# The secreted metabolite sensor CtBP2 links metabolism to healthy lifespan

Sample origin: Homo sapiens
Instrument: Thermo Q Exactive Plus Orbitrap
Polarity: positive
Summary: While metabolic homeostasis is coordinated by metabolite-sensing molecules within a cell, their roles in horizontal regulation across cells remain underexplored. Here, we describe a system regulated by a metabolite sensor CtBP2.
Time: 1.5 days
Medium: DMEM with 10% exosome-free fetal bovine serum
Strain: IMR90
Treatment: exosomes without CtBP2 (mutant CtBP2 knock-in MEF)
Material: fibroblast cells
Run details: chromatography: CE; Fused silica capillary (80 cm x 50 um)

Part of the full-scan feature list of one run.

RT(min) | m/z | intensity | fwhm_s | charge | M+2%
3.25 | 837.095 | 6.2e4 | 3 | - | -
3.25 | 880.075 | 5.8e4 | 2 | 1 | 26
3.25 | 69.631 | 5.6e4 | 3 | - | -
3.25 | 585.213 | 5.2e4 | 3 | - | -
3.25 | 852.586 | 5.0e4 | 3 | - | -
3.25 | 586.212 | 5.0e4 | 3 | 1 | 18
3.25 | 795.946 | 4.2e4 | 2 | - | -
3.25 | 795.280 | 3.9e4 | 3 | 1 | -
3.25 | 850.586 | 3.5e4 | 2 | 1 | -
3.25 | 69.853 | 2.5e4 | 3 | - | -
3.25 | 78.960 | 2.3e4 | 2 | - | -
3.25 | 320.857 | 1.8e4 | 5 | - | -
3.25 | 827.906 | 1.5e4 | 5 | - | -
3.25 | 588.708 | 1.5e4 | 4 | - | -
3.25 | 79.182 | 1.4e4 | 2 | - | -
3.25 | 611.687 | 1.3e4 | 3 | 1 | -
3.25 | 825.599 | 1.3e4 | 4 | - | -
3.25 | 74.406 | 1.3e4 | 3 | - | -
3.25 | 279.972 | 1.3e4 | 3 | - | -
3.26 | 630.688 | 1.4e5 | 5 | 1 | 17
3.26 | 713.651 | 1.3e5 | 4 | - | -
3.26 | 714.649 | 1.1e5 | 5 | 1 | 15
3.26 | 253.083 | 3.4e4 | 16 | - | -
3.26 | 572.741 | 1.9e4 | 4 | - | -
3.26 | 600.693 | 1.7e4 | 3 | - | -
3.26 | 558.725 | 1.4e4 | 4 | - | -
3.26 | 156.042 | 1.0e5 | 3 | - | -
3.26 | 436.777 | 3.0e4 | 3 | - | -
3.26 | 296.841 | 2.4e4 | 5 | - | -
3.26 | 210.888 | 1.3e4 | 4 | - | -
3.27 | 239.068 | 4.1e4 | 15 | - | -
3.27 | 520.738 | 2.6e4 | 4 | - | -
3.27 | 209.887 | 2.5e4 | 5 | - | -
3.27 | 94.930 | 2.4e4 | 4 | - | -
3.27 | 132.958 | 2.0e4 | 3 | - | -
3.27 | 526.757 | 1.6e4 | 4 | - | -
3.27 | 292.837 | 1.5e4 | 3 | - | -
3.27 | 380.802 | 1.3e4 | 4 | - | -
3.27 | 881.906 | 1.3e4 | 4 | - | -
3.27 | 295.846 | 1.2e4 | 4 | - | -
3.28 | 210.882 | 9.3e4 | 6 | - | -
3.28 | 126.921 | 5.6e4 | 6 | - | -
3.28 | 352.815 | 5.0e4 | 3 | - | -
3.28 | 268.854 | 3.1e4 | 3 | - | -
3.28 | 176.875 | 2.4e4 | 4 | - | -
3.28 | 429.240 | 2.2e4 | 15 | 1 | -
3.28 | 274.873 | 2.1e4 | 5 | - | -
3.28 | 442.796 | 2.0e4 | 3 | - | -
3.28 | 354.814 | 1.6e4 | 2 | - | -
3.28 | 358.834 | 1.5e4 | 2 | - | -
3.28 | 306.841 | 1.4e4 | 4 | - | -
3.28 | 152.935 | 1.3e4 | 5 | - | -
3.28 | 267.099 | 1.3e4 | 15 | - | -
3.28 | 438.775 | 1.2e4 | 3 | - | -
3.28 | 474.764 | 1.2e4 | 4 | - | -
3.29 | 743.945 | 7.2e4 | 6 | 1 | 26
3.29 | 197.057 | 2.6e4 | 16 | - | -
3.29 | 262.852 | 1.5e4 | 4 | - | -
3.30 | 73.330 | 3.1e4 | 5 | - | -
3.30 | 243.099 | 3.0e4 | 17 | - | -
3.30 | 94.930 | 2.6e4 | 3 | - | -
3.30 | 213.052 | 2.4e4 | 20 | - | -
3.30 | 173.057 | 1.6e4 | 15 | - | -
3.30 | 101.000 | 1.5e4 | 9 | - | -
3.30 | 225.052 | 1.3e4 | 15 | - | -
3.31 | 227.068 | 3.3e4 | 19 | 1 | 21
3.32 | 158.040 | 1.9e4 | 5 | 1 | -
3.35 | 69.113 | 1.4e4 | 2 | - | -
3.35 | 209.057 | 1.3e4 | 17 | - | -
3.36 | 122.924 | 1.4e5 | 4 | - | -
3.36 | 73.330 | 3.8e4 | 10 | - | -
3.38 | 167.013 | 1.9e4 | 6 | - | -
3.39 | 69.113 | 1.9e4 | 4 | - | -
3.39 | 441.188 | 1.3e4 | 22 | - | -
3.40 | 65.060 | 1.2e5 | 4 | - | -
3.41 | 168.979 | 8.1e4 | 2 | 1 | 20
3.41 | 374.808 | 7.5e4 | 2 | - | -
3.41 | 208.884 | 7.2e4 | 2 | - | -
3.41 | 458.770 | 6.5e4 | 2 | - | -
3.41 | 542.731 | 5.9e4 | 2 | - | -
3.41 | 164.984 | 5.7e4 | 2 | - | -
3.41 | 181.987 | 3.6e4 | 45 | - | -
3.41 | 544.729 | 3.4e4 | 2 | - | -
3.41 | 376.806 | 3.0e4 | 2 | - | -
3.41 | 460.768 | 2.8e4 | 2 | - | -
3.41 | 132.958 | 2.5e4 | 3 | - | -
3.41 | 136.953 | 2.5e4 | 2 | - | -
3.41 | 268.854 | 2.4e4 | 2 | - | -
3.41 | 194.117 | 2.3e4 | 169 | - | -
3.41 | 224.128 | 2.2e4 | 150 | - | -
3.41 | 182.995 | 2.2e4 | 2 | - | -
3.41 | 352.815 | 2.1e4 | 3 | - | -
3.41 | 196.974 | 1.7e4 | 2 | - | -
3.41 | 191.972 | 1.7e4 | 4 | - | -
3.41 | 182.958 | 1.6e4 | 2 | - | -
3.41 | 122.974 | 1.5e4 | 3 | - | -
3.41 | 626.692 | 1.4e4 | 3 | - | -
3.41 | 205.988 | 1.2e4 | 3 | - | -
3.41 | 164.948 | 1.2e4 | 3 | - | -
3.41 | 294.843 | 1.2e4 | 3 | - | -
3.46 | 132.958 | 1.6e4 | 3 | - | -
3.49 | 88.095 | 7.8e4 | 2 | - | -
3.49 | 204.170 | 3.6e4 | 2 | 1 | -
3.49 | 88.089 | 1.4e4 | 2 | - | -
3.50 | 204.226 | 5.7e4 | 2 | - | -
3.50 | 129.138 | 2.0e4 | 2 | - | -
3.50 | 102.617 | 1.5e4 | 2 | - | -
3.51 | 167.013 | 3.0e4 | 6 | - | -
3.53 | 146.165 | 1.3e5 | 2 | - | -
3.54 | 147.168 | 5.8e4 | 2 | - | -
3.54 | 129.138 | 1.9e4 | 2 | - | -
3.55 | 73.065 | 5.1e4 | 27 | - | -
3.56 | 118.086 | 9.7e4 | 18 | - | -
3.56 | 69.113 | 2.8e4 | 10 | - | -
3.56 | 141.091 | 1.3e4 | 10 | - | -
3.57 | 73.330 | 1.6e4 | 3 | - | -
3.58 | 88.112 | 3.1e4 | 23 | - | -
3.59 | 122.924 | 6.1e4 | 2 | - | -
3.59 | 206.886 | 1.4e4 | 2 | - | -
3.61 | 167.013 | 2.5e4 | 3 | - | -
3.63 | 290.847 | 4.7e4 | 3 | - | -
3.63 | 206.886 | 3.6e4 | 3 | - | -
3.63 | 124.922 | 3.1e4 | 2 | - | -
3.63 | 73.330 | 3.0e4 | 5 | - | -
3.63 | 132.958 | 1.5e4 | 13 | - | -
3.63 | 743.945 | 1.4e4 | 3 | - | -
3.66 | 118.086 | 9.9e4 | 2 | - | -
3.67 | 167.013 | 2.6e4 | 2 | - | -
3.68 | 61.028 | 1.2e5 | 2 | 1 | -
3.69 | 72.081 | 1.3e5 | 2 | - | -
3.69 | 710.128 | 1.1e5 | 2 | 1 | -
3.69 | 90.111 | 1.4e4 | 2 | - | -
3.69 | 206.186 | 1.3e4 | 2 | - | -
3.71 | 73.065 | 4.5e4 | 3 | - | -
3.71 | 167.013 | 3.0e4 | 3 | - | -
3.71 | 103.123 | 1.6e4 | 2 | - | -
3.72 | 146.974 | 1.4e4 | 58 | - | -
3.74 | 132.958 | 1.8e4 | 6 | - | -
3.77 | 73.065 | 5.1e4 | 6 | 1 | -
3.78 | 118.086 | 1.0e5 | 8 | - | -
3.78 | 167.013 | 2.8e4 | 4 | - | -
3.79 | 88.112 | 3.2e4 | 15 | - | -
3.79 | 122.924 | 1.5e4 | 2 | - | -
3.80 | 77.023 | 1.8e4 | 39 | - | -
3.82 | 167.013 | 2.7e4 | 2 | - | -
3.82 | 141.091 | 1.3e4 | 2 | - | -
3.85 | 118.086 | 1.1e5 | 4 | - | -
3.86 | 167.013 | 2.7e4 | 6 | 1 | -
3.86 | 103.075 | 1.5e4 | 67 | - | -
3.88 | 73.065 | 4.8e4 | 3 | - | -
3.88 | 141.091 | 1.3e4 | 4 | - | -
3.89 | 115.075 | 1.3e4 | 52 | - | -
3.90 | 103.123 | 1.4e4 | 3 | - | -
3.90 | 118.086 | 1.1e5 | 3 | - | -
3.90 | 69.113 | 4.0e4 | 20 | - | -
3.92 | 168.979 | 4.7e4 | 19 | - | -
3.92 | 132.958 | 2.1e4 | 5 | - | -
3.92 | 113.060 | 1.3e4 | 19 | - | -
3.93 | 141.091 | 1.5e4 | 4 | - | -
3.94 | 65.060 | 1.3e5 | 12 | - | -
3.94 | 73.065 | 5.1e4 | 28 | - | -
3.96 | 122.924 | 1.5e4 | 3 | - | -
3.97 | 167.013 | 3.1e4 | 4 | - | -
4.00 | 118.086 | 1.1e5 | 8 | 1 | -
4.00 | 624.033 | 1.5e4 | 26 | - | -
4.01 | 69.113 | 4.5e4 | 7 | - | -
4.01 | 391.283 | 2.6e4 | 39 | - | -
4.01 | 201.112 | 1.9e4 | 39 | - | -
4.01 | 141.091 | 1.4e4 | 6 | 1 | -
4.01 | 157.086 | 1.4e4 | 24 | - | -
4.03 | 156.042 | 4.8e4 | 3 | - | -
4.06 | 162.991 | 5.2e4 | 3 | - | -
4.07 | 149.012 | 1.0e5 | 2 | - | -
4.07 | 193.002 | 1.0e5 | 2 | - | -
4.07 | 149.979 | 9.1e4 | 2 | - | -
4.07 | 152.968 | 7.7e4 | 2 | - | -
4.07 | 124.973 | 5.6e4 | 2 | - | -
4.07 | 163.027 | 4.6e4 | 2 | - | -
4.07 | 198.958 | 3.8e4 | 2 | - | -
4.07 | 113.036 | 3.5e4 | 2 | - | -
4.07 | 132.958 | 3.4e4 | 2 | - | -
4.07 | 191.022 | 3.1e4 | 2 | - | -
4.07 | 175.027 | 2.9e4 | 2 | - | -
4.07 | 121.984 | 2.8e4 | 2 | - | -
4.07 | 150.972 | 2.6e4 | 2 | - | -
4.07 | 83.220 | 2.5e4 | 2 | - | -
4.07 | 161.012 | 2.4e4 | 2 | - | -
4.07 | 705.980 | 2.0e4 | 2 | - | -
4.07 | 106.999 | 2.0e4 | 2 | - | -
4.07 | 177.007 | 2.0e4 | 2 | - | -
4.07 | 207.017 | 2.0e4 | 2 | - | -
4.07 | 87.956 | 1.9e4 | 2 | - | -
4.07 | 121.033 | 1.7e4 | 2 | - | -
4.07 | 192.018 | 1.6e4 | 2 | - | -
4.08 | 184.997 | 6.7e4 | 3 | - | -
4.08 | 106.963 | 6.7e4 | 2 | - | -
4.08 | 170.979 | 5.2e4 | 2 | - | -
4.08 | 100.028 | 4.2e4 | 2 | - | -
4.08 | 183.017 | 3.2e4 | 3 | - | -
4.08 | 190.002 | 2.5e4 | 2 | - | -
4.08 | 92.950 | 2.4e4 | 2 | - | -
4.08 | 179.022 | 2.1e4 | 2 | - | -
4.08 | 199.012 | 1.8e4 | 2 | - | -
4.08 | 149.002 | 1.8e4 | 3 | - | -
4.08 | 212.992 | 1.7e4 | 2 | - | -
4.08 | 83.085 | 1.6e4 | 66 | - | -
4.08 | 157.000 | 1.6e4 | 2 | - | -
4.08 | 211.012 | 1.5e4 | 2 | - | -
4.08 | 184.995 | 1.5e4 | 2 | - | -
4.08 | 243.099 | 1.4e4 | 2 | - | -
4.08 | 101.018 | 1.4e4 | 2 | - | -
4.08 | 163.976 | 1.4e4 | 5 | - | -
4.08 | 120.978 | 1.3e4 | 2 | - | -
4.08 | 216.968 | 1.2e4 | 2 | - | -
4.08 | 197.057 | 1.2e4 | 5 | - | -
4.10 | 136.953 | 2.1e4 | 6 | - | -
4.10 | 180.979 | 1.4e4 | 11 | - | -
4.11 | 88.112 | 3.4e4 | 21 | - | -
4.13 | 167.013 | 2.8e4 | 4 | - | -
4.13 | 160.990 | 1.3e4 | 12 | - | -
4.14 | 132.958 | 1.4e4 | 2 | - | -
4.15 | 118.086 | 1.1e5 | 5 | - | -
4.15 | 141.091 | 1.6e4 | 7 | - | -
4.16 | 69.113 | 4.7e4 | 8 | - | -
4.16 | 215.128 | 1.8e4 | 12 | - | -
4.16 | 113.060 | 1.2e4 | 12 | - | -
4.18 | 150.969 | 1.3e5 | 8 | - | -
4.18 | 84.960 | 8.7e4 | 6 | - | -
4.18 | 168.979 | 4.5e4 | 12 | - | -
4.18 | 156.042 | 2.8e4 | 2 | - | -
4.18 | 132.958 | 1.9e4 | 5 | - | -
4.20 | 623.032 | 1.0e5 | 48 | - | -
4.20 | 218.138 | 1.6e4 | 12 | - | -
4.20 | 111.011 | 1.5e4 | 12 | - | -
4.21 | 218.186 | 3.9e4 | 2 | - | -
4.21 | 109.597 | 1.8e4 | 2 | - | -
4.22 | 133.133 | 9.3e4 | 2 | - | -
4.22 | 69.113 | 4.5e4 | 5 | - | -
4.23 | 205.143 | 1.4e4 | 52 | 1 | -
4.23 | 157.086 | 1.2e4 | 12 | 1 | -
4.26 | 118.086 | 1.0e5 | 2 | - | -
4.26 | 113.059 | 1.4e4 | 9 | - | -
4.26 | 101.060 | 1.3e4 | 12 | - | -
4.28 | 177.134 | 1.4e5 | 2 | - | -
4.29 | 60.056 | 1.3e5 | 2 | - | -
4.29 | 532.894 | 1.3e5 | 2 | - | -
4.29 | 600.882 | 9.5e4 | 2 | 1 | -
4.29 | 227.955 | 8.0e4 | 2 | - | -
4.29 | 736.856 | 3.9e4 | 2 | - | -
4.29 | 804.843 | 2.8e4 | 2 | - | -
4.29 | 159.967 | 2.3e4 | 3 | - | -
4.29 | 198.956 | 2.2e4 | 3 | - | -
4.29 | 601.384 | 2.1e4 | 2 | - | -
4.29 | 256.962 | 1.8e4 | 3 | - | -
4.29 | 128.953 | 1.8e4 | 4 | - | -
4.29 | 872.829 | 1.8e4 | 2 | - | -
4.29 | 296.942 | 1.7e4 | 2 | - | -
4.29 | 703.866 | 1.3e4 | 2 | - | -
4.29 | 793.512 | 1.3e4 | 2 | - | -
4.29 | 160.968 | 1.3e4 | 2 | - | -
4.29 | 725.525 | 1.3e4 | 2 | - | -
4.29 | 115.036 | 1.2e4 | 5 | - | -
4.30 | 242.925 | 8.8e4 | 4 | - | -
4.30 | 310.912 | 3.8e4 | 4 | - | -
4.30 | 711.997 | 3.7e4 | 4 | 1 | -
4.30 | 211.094 | 3.5e4 | 5 | 1 | -
4.30 | 378.899 | 3.0e4 | 3 | - | -
4.30 | 446.887 | 2.4e4 | 4 | - | -
4.30 | 174.938 | 2.1e4 | 5 | - | -
4.30 | 90.978 | 1.8e4 | 3 | - | -
4.30 | 413.266 | 1.5e4 | 5 | 1 | -
4.30 | 514.874 | 1.3e4 | 4 | - | -
4.30 | 582.862 | 1.3e4 | 4 | - | -
4.30 | 506.887 | 1.2e4 | 3 | - | -
4.31 | 223.094 | 3.0e4 | 5 | 1 | -
4.31 | 197.078 | 2.8e4 | 5 | 1 | -
4.31 | 181.083 | 2.7e4 | 6 | 1 | -
4.31 | 157.083 | 2.0e4 | 5 | - | -
4.32 | 85.026 | 1.0e5 | 5 | 1 | -
4.32 | 667.086 | 9.5e4 | 5 | 1 | -
4.32 | 117.016 | 3.0e4 | 5 | - | -
4.32 | 227.125 | 3.0e4 | 6 | - | -
4.32 | 237.109 | 2.7e4 | 5 | 1 | -
4.32 | 71.555 | 1.3e4 | 4 | - | -
4.33 | 140.068 | 6.9e4 | 5 | 1 | -
4.34 | 60.056 | 1.2e4 | 5 | - | -
4.34 | 183.063 | 1.2e4 | 5 | - | -
4.35 | 106.951 | 1.9e4 | 5 | - | -
4.35 | 150.969 | 8.2e4 | 3 | - | -
4.35 | 660.988 | 4.4e4 | 4 | - | -
4.35 | 168.979 | 3.0e4 | 3 | - | -
4.35 | 166.986 | 1.4e4 | 4 | - | -
4.35 | 73.330 | 1.3e4 | 2 | - | -
4.36 | 661.982 | 3.1e4 | 4 | - | -
4.37 | 111.009 | 3.7e4 | 2 | - | -
4.37 | 101.020 | 2.7e4 | 3 | - | -
4.37 | 160.991 | 2.5e4 | 3 | - | -
4.37 | 131.018 | 2.4e4 | 3 | - | -
4.38 | 84.960 | 6.6e4 | 15 | - | -
4.38 | 330.966 | 3.9e4 | 2 | - | -
4.38 | 300.973 | 3.9e4 | 2 | - | -
4.38 | 414.954 | 3.8e4 | 2 | - | -
4.38 | 132.014 | 3.1e4 | 4 | - | -
4.38 | 159.050 | 2.7e4 | 2 | - | -
4.38 | 183.962 | 2.5e4 | 2 | - | -
4.38 | 122.003 | 2.2e4 | 3 | - | -
4.38 | 191.076 | 1.8e4 | 4 | - | -
4.38 | 525.903 | 1.6e4 | 2 | - | -
4.38 | 227.068 | 1.6e4 | 5 | - | -
4.38 | 253.083 | 1.3e4 | 8 | - | -
4.39 | 263.009 | 1.3e5 | 3 | - | -
4.39 | 69.983 | 1.2e5 | 3 | - | -
4.39 | 160.045 | 9.4e4 | 4 | 1 | -
4.39 | 286.958 | 8.0e4 | 2 | - | -
4.39 | 333.964 | 8.0e4 | 2 | - | -
4.39 | 235.997 | 7.5e4 | 2 | - | -
4.39 | 150.030 | 7.1e4 | 4 | 1 | -
4.39 | 222.978 | 6.1e4 | 2 | - | -
4.39 | 236.994 | 4.8e4 | 3 | - | -
4.39 | 265.007 | 4.3e4 | 3 | - | -
4.39 | 174.024 | 3.6e4 | 3 | - | -
4.39 | 241.999 | 3.5e4 | 2 | - | -
4.39 | 105.047 | 3.4e4 | 5 | - | -
4.39 | 145.034 | 2.6e4 | 3 | - | -
4.39 | 307.035 | 2.3e4 | 3 | - | -
4.39 | 69.113 | 2.1e4 | 5 | - | -
4.39 | 250.933 | 1.8e4 | 2 | - | -
4.39 | 176.040 | 1.8e4 | 5 | - | -
4.39 | 167.058 | 1.7e4 | 4 | - | -
4.39 | 164.040 | 1.2e4 | 4 | - | -
4.40 | 146.030 | 7.4e4 | 4 | 1 | 11
4.40 | 277.025 | 5.8e4 | 3 | 1 | 13
4.40 | 177.024 | 5.5e4 | 4 | - | -
4.40 | 182.980 | 5.0e4 | 4 | - | -
4.40 | 161.029 | 2.9e4 | 4 | - | -
4.40 | 106.007 | 2.5e4 | 4 | - | -
4.40 | 116.142 | 2.3e4 | 3 | - | -
4.40 | 177.061 | 2.2e4 | 4 | - | -
4.40 | 122.003 | 2.2e4 | 3 | - | -
4.40 | 191.040 | 2.1e4 | 3 | - | -
4.40 | 690.002 | 1.9e4 | 3 | - | -
4.40 | 109.034 | 1.7e4 | 4 | - | -
4.40 | 708.012 | 1.7e4 | 3 | - | -
4.40 | 67.564 | 1.3e4 | 3 | - | -
4.41 | 165.061 | 1.1e5 | 4 | - | -
4.41 | 163.045 | 8.1e4 | 4 | 1 | 20
4.41 | 132.958 | 4.4e4 | 5 | - | -
4.41 | 133.032 | 4.3e4 | 4 | - | -
4.41 | 196.996 | 4.2e4 | 4 | - | -
4.41 | 194.056 | 2.1e4 | 4 | - | -
4.41 | 264.949 | 1.8e4 | 4 | - | -
4.41 | 151.049 | 1.5e4 | 2 | - | -
4.41 | 151.066 | 1.3e4 | 3 | - | -
4.41 | 88.112 | 3.9e4 | 22 | - | -
4.41 | 102.012 | 3.5e4 | 3 | - | -
4.41 | 273.118 | 1.5e4 | 2 | - | -
4.41 | 287.097 | 1.3e4 | 4 | - | -
4.42 | 239.068 | 1.2e4 | 9 | - | -
4.45 | 85.026 | 1.9e4 | 18 | - | -
4.46 | 156.042 | 2.3e4 | 3 | - | -
4.46 | 73.330 | 1.7e4 | 4 | - | -
4.46 | 177.134 | 1.6e4 | 4 | - | -
4.47 | 166.986 | 1.9e4 | 9 | - | -
4.51 | 132.998 | 1.2e4 | 5 | - | -
4.52 | 69.113 | 3.7e4 | 7 | - | -
4.54 | 138.107 | 4.8e4 | 2 | - | -
4.55 | 149.972 | 4.7e4 | 2 | - | -
4.55 | 167.982 | 2.5e4 | 2 | - | -
4.56 | 172.978 | 1.1e5 | 2 | - | -
4.56 | 176.973 | 1.0e5 | 2 | - | -
4.56 | 140.952 | 6.5e4 | 2 | - | -
4.56 | 174.975 | 6.2e4 | 2 | 1 | -
4.56 | 178.970 | 5.4e4 | 2 | 1 | 68
4.56 | 188.973 | 3.0e4 | 2 | - | -
4.56 | 161.961 | 2.9e4 | 2 | - | -
4.56 | 190.989 | 2.8e4 | 2 | - | -
4.56 | 204.968 | 2.8e4 | 2 | - | -
4.56 | 170.963 | 2.8e4 | 2 | - | -
4.56 | 144.947 | 2.1e4 | 2 | - | -
4.56 | 190.953 | 1.9e4 | 2 | - | -
4.56 | 192.986 | 1.6e4 | 2 | 1 | 56
4.56 | 96.963 | 1.6e4 | 2 | - | -
4.56 | 190.970 | 1.5e4 | 2 | - | -
4.56 | 206.965 | 1.5e4 | 2 | - | -
4.56 | 146.944 | 1.3e4 | 2 | - | -
4.60 | 170.979 | 2.4e4 | 3 | - | -
4.60 | 184.995 | 2.3e4 | 2 | - | -
4.60 | 106.964 | 1.2e4 | 3 | - | -
4.60 | 118.086 | 9.9e4 | 13 | - | -
4.60 | 142.589 | 2.5e4 | 4 | - | -
4.61 | 69.113 | 4.4e4 | 6 | - | -
4.61 | 152.110 | 1.6e4 | 3 | - | -
4.63 | 151.045 | 1.1e5 | 2 | 1 | 13
4.63 | 156.042 | 2.4e4 | 2 | - | -
4.65 | 169.097 | 3.2e4 | 2 | - | -
4.65 | 189.134 | 1.9e4 | 2 | - | -
4.66 | 87.080 | 4.1e4 | 36 | - | -
4.66 | 146.974 | 1.4e4 | 54 | - | -
4.66 | 156.592 | 2.2e4 | 2 | - | -
4.67 | 69.113 | 4.6e4 | 6 | - | -
